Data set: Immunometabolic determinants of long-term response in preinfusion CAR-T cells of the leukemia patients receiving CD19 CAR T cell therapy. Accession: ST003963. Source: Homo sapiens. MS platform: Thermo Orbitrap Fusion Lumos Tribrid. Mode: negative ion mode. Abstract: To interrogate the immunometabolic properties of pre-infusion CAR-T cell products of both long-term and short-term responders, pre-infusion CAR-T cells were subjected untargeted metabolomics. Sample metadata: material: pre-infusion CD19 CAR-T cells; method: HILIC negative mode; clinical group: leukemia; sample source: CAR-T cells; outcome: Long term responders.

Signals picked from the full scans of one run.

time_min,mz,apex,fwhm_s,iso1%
0.03,249.970,9.4e4,3,-
0.04,136.892,2.9e5,17,-
0.04,238.913,2.9e5,13,-
0.04,123.902,2.8e5,24,-
0.04,72.009,2.5e5,7,-
0.04,101.061,2.3e5,6,-
0.04,98.025,2.0e5,53,-
0.04,139.999,2.0e5,7,-
0.04,316.890,1.7e5,13,21
0.04,87.045,1.3e5,6,-
0.04,235.870,1.2e5,43,-
0.04,87.020,1.1e5,19,-
0.04,237.916,8.5e4,10,-
0.04,125.929,7.9e4,45,-
0.04,182.009,7.1e4,5,-
0.04,290.088,7.1e4,3,-
0.04,153.031,7.0e4,50,-
0.04,132.868,6.6e4,46,-
0.04,284.268,6.5e4,4,-
0.04,201.352,5.9e4,12,-
0.04,202.809,5.9e4,5,-
0.04,291.989,5.5e4,24,-
0.04,162.934,5.5e4,7,-
0.04,129.092,5.3e4,14,-
0.04,199.171,5.2e4,4,-
0.04,256.236,5.1e4,3,-
0.04,237.866,4.7e4,18,-
0.04,162.940,4.3e4,40,-
0.04,169.026,4.3e4,18,-
0.04,97.004,4.0e4,19,-
0.04,315.894,3.6e4,18,-
0.04,167.010,3.6e4,5,-
0.04,198.005,3.6e4,4,-
0.04,129.990,3.1e4,17,-
0.04,181.014,3.0e4,2,-
0.04,299.958,2.9e4,10,-
0.05,114.949,3.0e5,18,-
0.05,160.911,1.5e5,41,-
0.05,195.906,1.3e5,2,-
0.05,236.953,1.2e5,2,-
0.05,174.934,1.2e5,60,-
0.05,111.009,1.2e5,28,-
0.05,289.087,1.1e5,3,-
0.05,220.887,9.7e4,9,-
0.05,243.917,6.7e4,16,-
0.05,166.051,6.6e4,26,-
0.05,202.108,6.5e4,5,-
0.05,113.036,5.7e4,45,-
0.05,142.944,5.7e4,47,-
0.05,146.025,5.4e4,23,-
0.05,112.981,5.1e4,5,-
0.05,143.108,4.7e4,22,-
0.05,89.814,4.4e4,6,-
0.05,71.014,4.1e4,20,-
0.05,222.884,3.8e4,10,-
0.05,232.979,3.7e4,9,-
0.05,142.015,3.5e4,15,-
0.05,243.006,3.4e4,10,-
0.05,115.949,3.3e4,24,-
0.05,180.030,3.0e4,25,-
0.05,120.031,3.0e4,3,-
0.05,145.014,2.9e4,6,-
0.05,240.871,2.8e4,10,-
0.06,88.004,2.7e5,42,-
0.06,284.863,5.6e4,10,-
0.06,138.941,5.5e4,3,-
0.06,204.943,2.9e4,6,-
0.07,116.924,1.2e5,5,-
0.08,280.997,6.7e4,15,-
0.08,197.061,4.7e4,2,-
0.08,248.988,4.0e4,10,-
0.08,183.041,3.2e4,36,-
0.09,111.020,2.6e5,15,-
0.09,141.031,9.6e4,36,-
0.09,257.961,7.2e4,35,-
0.09,257.947,7.0e4,45,-
0.09,334.938,5.3e4,31,-
0.09,143.046,4.9e4,53,-
0.09,254.961,4.0e4,52,-
0.09,74.025,4.0e4,23,-
0.09,199.036,3.8e4,53,-
0.09,169.051,3.0e4,15,-
0.09,80.974,2.9e4,44,-
0.10,234.922,8.5e4,44,-
0.10,120.057,7.8e4,30,-
0.10,118.030,6.4e4,8,-
0.10,202.037,3.6e4,3,-
0.10,144.030,3.3e4,24,-
0.10,153.056,3.2e4,52,-
0.10,127.999,3.0e4,23,-
0.10,83.014,2.7e4,3,-
0.10,319.016,2.7e4,9,-
0.11,85.030,9.5e4,29,-
0.11,97.030,4.8e4,28,-
0.11,314.928,4.7e4,34,-
0.11,111.045,4.4e4,36,-
0.12,95.025,3.0e5,44,-
0.12,103.015,2.0e5,9,-
0.12,202.058,1.3e5,8,-
0.12,129.031,1.3e5,53,-
0.12,110.000,1.1e5,15,-
0.12,310.902,9.6e4,46,-
0.12,221.031,7.8e4,45,-
0.12,311.975,7.5e4,12,-
0.12,125.024,4.2e4,23,-
0.12,178.984,3.9e4,37,-
0.12,297.959,3.8e4,37,-
0.12,135.971,3.7e4,47,-
0.12,149.061,3.5e4,23,-
0.12,94.030,3.4e4,53,-
0.12,155.035,2.9e4,24,-
0.12,140.994,2.8e4,20,-
0.13,202.054,9.3e4,8,-
0.13,126.905,7.7e4,53,-
0.13,99.045,6.1e4,53,-
0.13,127.004,5.2e4,7,-
0.13,110.036,3.7e4,26,-
0.13,170.046,3.1e4,39,-
0.14,99.009,2.2e5,36,-
0.14,135.045,1.7e5,24,-
0.14,292.891,1.6e5,45,-
0.14,234.976,1.0e5,24,-
0.14,116.924,8.9e4,10,-
0.14,135.051,4.6e4,41,-
0.14,236.971,3.5e4,23,-
0.14,130.015,3.0e4,35,-
0.14,196.995,3.0e5,51,-
0.14,233.924,1.4e5,45,-
0.14,292.946,1.1e5,46,-
0.14,85.007,6.3e4,5,-
0.14,85.006,5.4e4,3,-
0.14,135.950,4.9e4,6,-
0.14,115.051,4.5e4,53,-
0.14,201.687,4.4e4,7,-
0.14,208.935,3.8e4,29,-
0.15,127.015,1.7e5,41,-
0.15,113.994,1.3e5,8,-
0.15,122.033,1.2e5,26,-
0.15,178.292,4.9e4,19,-
0.15,150.101,3.9e4,29,-
0.15,147.030,2.7e4,11,-
0.16,113.024,1.5e5,40,-
0.16,124.004,1.2e5,30,-
0.16,115.015,8.6e4,34,-
0.16,140.035,5.2e4,30,-
0.16,409.108,4.3e4,2,-
0.16,127.077,3.2e4,53,-
0.16,142.020,3.2e4,51,-
0.17,117.056,1.2e5,55,-
0.17,96.009,9.1e4,47,-
0.17,76.970,7.9e4,53,-
0.17,173.004,5.8e4,46,-
0.17,264.940,5.1e4,47,-
0.17,156.030,4.7e4,42,-
0.17,127.004,4.6e4,9,-
0.17,135.020,2.7e4,4,-
0.17,149.994,2.6e4,4,-
0.18,185.046,3.3e4,52,-
0.19,161.010,6.9e4,37,-
0.19,258.958,5.2e4,26,-
0.19,141.056,4.6e4,52,-
0.19,243.899,4.5e4,24,-
0.19,258.921,3.4e4,32,-
0.19,163.040,2.9e4,46,-
0.20,202.046,9.4e4,4,-
0.20,123.020,5.7e4,52,-
0.20,155.046,5.2e4,49,-
0.20,130.957,4.6e4,46,-
0.20,293.891,3.3e4,44,-
0.20,83.014,2.9e4,11,-
0.20,135.939,2.9e4,10,-
0.20,163.004,2.8e4,15,-
0.21,103.015,1.7e5,5,-
0.21,276.931,3.2e4,37,-
0.22,287.979,9.4e4,13,-
0.22,202.475,9.4e4,9,-
0.22,109.041,5.1e4,53,-
0.22,269.915,4.3e4,43,-
0.22,116.043,4.1e4,38,-
0.22,98.976,4.1e4,31,-
0.22,142.051,4.1e4,53,-
0.22,336.899,3.3e4,23,-
0.22,227.128,3.3e4,32,-
0.22,139.064,3.0e4,23,-
0.22,196.903,2.8e4,31,-
0.22,94.925,2.7e4,13,-
0.22,239.059,2.7e4,9,-
0.22,273.891,2.6e4,11,-
0.23,118.927,2.9e5,15,-
0.23,102.010,1.4e5,46,-
0.23,149.024,8.6e4,35,-
0.23,312.823,8.0e4,52,-
0.23,157.051,6.8e4,54,-
0.23,105.038,4.0e4,20,-
0.23,202.471,4.0e4,5,-
0.23,197.994,3.5e4,43,-
0.23,157.062,2.7e4,53,-
0.23,265.947,8.2e4,52,-
0.23,152.035,5.8e4,53,-
0.23,198.955,5.5e4,44,-
